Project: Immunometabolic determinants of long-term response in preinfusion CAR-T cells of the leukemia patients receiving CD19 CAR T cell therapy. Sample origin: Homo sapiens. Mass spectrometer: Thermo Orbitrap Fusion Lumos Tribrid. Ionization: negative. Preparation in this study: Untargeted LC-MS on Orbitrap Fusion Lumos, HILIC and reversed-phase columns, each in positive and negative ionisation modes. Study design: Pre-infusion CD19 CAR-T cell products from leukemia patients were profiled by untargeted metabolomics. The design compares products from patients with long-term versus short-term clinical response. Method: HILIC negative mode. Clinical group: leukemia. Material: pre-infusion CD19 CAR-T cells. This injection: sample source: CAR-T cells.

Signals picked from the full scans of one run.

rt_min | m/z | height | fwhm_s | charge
0.19 | 103.040 | 1.1e5 | 46 | -
0.19 | 186.933 | 1.0e5 | 45 | -
0.19 | 127.040 | 9.9e4 | 40 | -
0.19 | 130.957 | 5.2e4 | 46 | -
0.19 | 169.026 | 3.4e4 | 50 | -
0.19 | 223.028 | 3.0e4 | 6 | -
0.20 | 118.005 | 8.0e4 | 34 | -
0.20 | 125.929 | 7.2e4 | 46 | -
0.20 | 269.915 | 4.7e4 | 35 | -
0.20 | 116.043 | 4.1e4 | 26 | -
0.20 | 236.971 | 3.3e4 | 18 | -
0.20 | 305.987 | 3.2e4 | 44 | -
0.21 | 94.995 | 4.3e4 | 37 | -
0.21 | 157.026 | 4.0e4 | 32 | -
0.21 | 278.987 | 3.0e4 | 42 | -
0.22 | 92.975 | 3.0e5 | 41 | -
0.22 | 178.292 | 4.9e4 | 18 | -
0.22 | 297.959 | 4.9e4 | 26 | -
0.22 | 130.931 | 2.9e4 | 27 | -
0.23 | 235.870 | 8.5e4 | 44 | -
0.23 | 98.976 | 3.9e4 | 28 | -
0.24 | 83.050 | 3.8e4 | 53 | -
0.24 | 259.816 | 3.8e4 | 17 | -
0.26 | 202.472 | 1.0e5 | 3 | -
0.26 | 202.044 | 8.5e4 | 5 | -
0.26 | 116.924 | 5.9e4 | 7 | -
0.27 | 158.946 | 1.1e5 | 28 | -
0.27 | 202.118 | 3.2e4 | 4 | -
0.27 | 102.010 | 1.3e5 | 50 | -
0.27 | 116.010 | 4.0e4 | 16 | -
0.27 | 201.077 | 3.8e4 | 51 | -
0.28 | 118.927 | 2.5e5 | 8 | -
0.28 | 202.037 | 4.9e4 | 7 | -
0.28 | 89.814 | 4.7e4 | 21 | -
0.28 | 208.984 | 4.1e4 | 18 | -
0.30 | 112.990 | 1.2e5 | 11 | -
0.30 | 158.945 | 1.1e5 | 3 | -
0.30 | 85.007 | 6.9e4 | 4 | -
0.30 | 202.112 | 6.9e4 | 5 | -
0.30 | 135.951 | 6.0e4 | 4 | -
0.32 | 88.004 | 2.4e5 | 29 | -
0.32 | 177.903 | 6.8e4 | 40 | -
0.33 | 265.947 | 8.4e4 | 46 | -
0.33 | 215.877 | 4.6e4 | 35 | -
0.33 | 290.997 | 4.3e4 | 53 | -
0.34 | 111.020 | 2.4e5 | 9 | -
0.34 | 255.822 | 8.7e4 | 43 | -
0.34 | 153.869 | 7.9e4 | 41 | -
0.34 | 214.880 | 6.4e4 | 34 | -
0.34 | 187.861 | 5.0e4 | 30 | -
0.34 | 197.808 | 2.9e4 | 21 | -
0.35 | 103.015 | 1.4e5 | 6 | -
0.35 | 213.880 | 1.0e5 | 39 | -
0.35 | 116.924 | 5.9e4 | 16 | -
0.36 | 123.902 | 3.0e5 | 21 | -
0.37 | 94.972 | 1.1e5 | 54 | -
0.39 | 263.940 | 2.9e5 | 52 | -
0.39 | 268.942 | 6.6e4 | 30 | -
0.40 | 227.165 | 3.0e4 | 18 | -
0.42 | 202.053 | 6.5e4 | 4 | -
0.42 | 293.003 | 3.5e4 | 38 | -
0.42 | 202.061 | 2.7e5 | 18 | -
0.43 | 138.988 | 4.1e4 | 43 | -
0.44 | 202.049 | 8.3e4 | 6 | -
0.45 | 162.956 | 6.7e4 | 45 | -
0.45 | 228.981 | 6.4e4 | 53 | -
0.46 | 136.942 | 5.7e4 | 43 | -
0.46 | 215.960 | 3.6e4 | 26 | -
0.47 | 114.020 | 2.2e5 | 13 | -
0.47 | 168.999 | 4.0e4 | 18 | -
0.49 | 202.109 | 5.2e4 | 31 | -
0.50 | 113.994 | 1.2e5 | 17 | -
0.50 | 202.115 | 3.3e4 | 4 | -
0.50 | 287.979 | 9.7e4 | 24 | -
0.50 | 156.999 | 4.2e4 | 52 | -
0.50 | 202.033 | 4.1e4 | 3 | -
0.50 | 124.122 | 3.4e4 | 52 | -
0.50 | 202.025 | 3.3e4 | 5 | -
0.50 | 156.991 | 3.2e4 | 37 | -
0.51 | 94.981 | 3.1e5 | 4 | -
0.51 | 217.012 | 4.5e4 | 41 | -
0.53 | 116.934 | 2.8e5 | 7 | -
0.53 | 118.927 | 2.3e5 | 11 | -
0.53 | 202.058 | 1.4e5 | 8 | -
0.53 | 111.938 | 1.0e5 | 47 | -
0.54 | 139.938 | 2.5e5 | 59 | -
0.55 | 202.472 | 6.6e4 | 6 | -
0.55 | 112.992 | 4.2e4 | 4 | -
0.56 | 202.048 | 6.8e4 | 4 | -
0.56 | 202.039 | 4.8e4 | 4 | -
0.58 | 138.941 | 9.0e4 | 47 | -
0.58 | 135.950 | 6.8e4 | 8 | -
0.58 | 323.961 | 5.7e4 | 47 | -
0.58 | 89.814 | 3.7e4 | 10 | -
0.58 | 315.833 | 3.6e4 | 40 | -
0.59 | 232.975 | 1.2e5 | 42 | -
0.59 | 158.946 | 9.0e4 | 5 | -
0.59 | 116.924 | 5.5e4 | 23 | -
0.59 | 164.951 | 3.0e4 | 28 | -
0.62 | 98.949 | 1.2e5 | 2 | -
0.62 | 116.010 | 5.1e4 | 31 | -
0.62 | 432.954 | 4.9e4 | 47 | -
0.62 | 90.010 | 4.8e4 | 3 | -
0.62 | 262.881 | 3.0e4 | 43 | -
0.62 | 280.952 | 3.0e4 | 4 | -
0.63 | 105.961 | 1.1e5 | 3 | -
0.64 | 116.934 | 2.6e5 | 4 | -
0.64 | 253.083 | 4.8e4 | 3 | -
0.65 | 100.946 | 1.7e5 | 3 | -
0.65 | 112.991 | 7.4e4 | 4 | -
0.65 | 86.000 | 5.5e4 | 39 | -
0.66 | 94.981 | 2.9e5 | 7 | -
0.66 | 135.950 | 6.6e4 | 5 | -
0.67 | 193.880 | 3.8e4 | 43 | -
0.68 | 94.005 | 1.0e5 | 4 | -
0.68 | 244.976 | 5.3e4 | 52 | -
0.69 | 136.040 | 3.5e4 | 50 | -
0.69 | 441.203 | 3.3e4 | 2 | -
0.70 | 202.054 | 1.0e5 | 4 | -
0.71 | 109.942 | 2.6e5 | 59 | -
0.71 | 169.066 | 5.3e4 | 3 | -
0.71 | 116.925 | 4.4e4 | 6 | -
0.72 | 118.927 | 2.2e5 | 14 | -
0.72 | 80.974 | 3.7e4 | 26 | -
0.73 | 100.004 | 3.1e5 | 4 | -
0.73 | 141.938 | 8.2e4 | 47 | -
0.74 | 224.056 | 7.6e4 | 3 | -
0.74 | 155.866 | 4.4e4 | 42 | -
0.74 | 158.947 | 8.5e4 | 13 | -
0.75 | 121.029 | 3.3e5 | 3 | -
0.75 | 114.020 | 2.0e5 | 6 | -
0.75 | 136.948 | 1.7e5 | 55 | -
0.75 | 112.989 | 1.4e5 | 9 | -
0.75 | 135.951 | 4.2e4 | 6 | -
0.75 | 127.004 | 3.3e4 | 12 | -
0.75 | 124.984 | 3.1e4 | 37 | -
0.76 | 100.004 | 2.7e5 | 4 | -
0.76 | 421.227 | 1.3e5 | 3 | -
0.76 | 138.944 | 6.1e4 | 50 | -
0.76 | 268.963 | 3.7e4 | 51 | -
0.77 | 321.210 | 8.0e4 | 3 | -
0.78 | 159.103 | 3.2e4 | 52 | -
0.79 | 279.163 | 2.6e5 | 3 | 1
0.79 | 323.190 | 9.5e4 | 3 | -
0.79 | 337.205 | 6.7e4 | 3 | -
0.79 | 272.883 | 5.5e4 | 4 | -
0.79 | 307.195 | 3.8e4 | 3 | -
0.79 | 201.114 | 3.6e4 | 51 | -
0.80 | 309.174 | 1.4e5 | 3 | -
0.80 | 168.989 | 6.9e4 | 3 | -
0.80 | 199.806 | 3.2e4 | 5 | -
0.81 | 201.685 | 1.0e5 | 6 | -
0.81 | 202.028 | 4.0e4 | 5 | -
0.83 | 257.819 | 8.3e4 | 14 | -
0.83 | 399.124 | 2.9e5 | 9 | 2
0.83 | 485.069 | 2.0e5 | 3 | -
0.83 | 400.122 | 1.3e5 | 8 | -
0.83 | 671.269 | 1.1e5 | 3 | 1
0.83 | 698.288 | 1.0e5 | 6 | 1
0.83 | 103.957 | 9.1e4 | 4 | -
0.83 | 353.200 | 6.4e4 | 6 | -
0.83 | 105.955 | 3.7e4 | 10 | -
0.83 | 426.968 | 3.5e4 | 2 | -
0.84 | 250.145 | 3.1e5 | 8 | -
0.84 | 637.175 | 6.7e4 | 3 | -
0.84 | 197.808 | 6.5e4 | 8 | -
0.84 | 158.871 | 6.0e4 | 3 | -
0.84 | 160.868 | 4.8e4 | 4 | -
0.84 | 149.905 | 3.0e4 | 8 | -
0.84 | 717.275 | 3.0e4 | 4 | -
0.85 | 443.248 | 4.2e4 | 4 | -
0.86 | 146.908 | 1.5e5 | 6 | -
0.86 | 405.265 | 1.4e5 | 3 | -
0.86 | 149.010 | 9.1e4 | 5 | -
0.86 | 287.975 | 8.7e4 | 51 | -
0.86 | 225.007 | 6.8e4 | 4 | -
0.86 | 148.907 | 6.6e4 | 7 | -
0.86 | 655.423 | 5.7e4 | 6 | -
0.86 | 191.108 | 5.3e4 | 53 | -
0.86 | 583.187 | 5.1e4 | 2 | -
0.86 | 203.973 | 4.9e4 | 53 | -
0.86 | 447.064 | 4.9e4 | 3 | -
0.86 | 288.018 | 4.7e4 | 6 | -
0.86 | 167.837 | 3.7e4 | 7 | -
0.86 | 311.975 | 3.7e4 | 3 | -
0.86 | 166.040 | 3.4e4 | 5 | -
0.86 | 222.077 | 3.0e4 | 5 | -
0.87 | 129.056 | 3.3e5 | 8 | -
0.87 | 341.966 | 1.2e5 | 9 | -
0.87 | 373.045 | 8.4e4 | 3 | -
0.87 | 93.001 | 7.8e4 | 3 | -
0.87 | 251.148 | 4.8e4 | 5 | -
0.87 | 397.226 | 3.8e4 | 4 | -
0.87 | 169.834 | 3.6e4 | 5 | -
0.87 | 153.056 | 3.0e4 | 8 | -
0.88 | 146.966 | 3.0e5 | 4 | -
0.88 | 94.981 | 2.9e5 | 17 | -
0.88 | 91.022 | 2.2e5 | 3 | -
0.88 | 369.051 | 2.1e5 | 3 | -
0.88 | 297.047 | 1.9e5 | 3 | 1
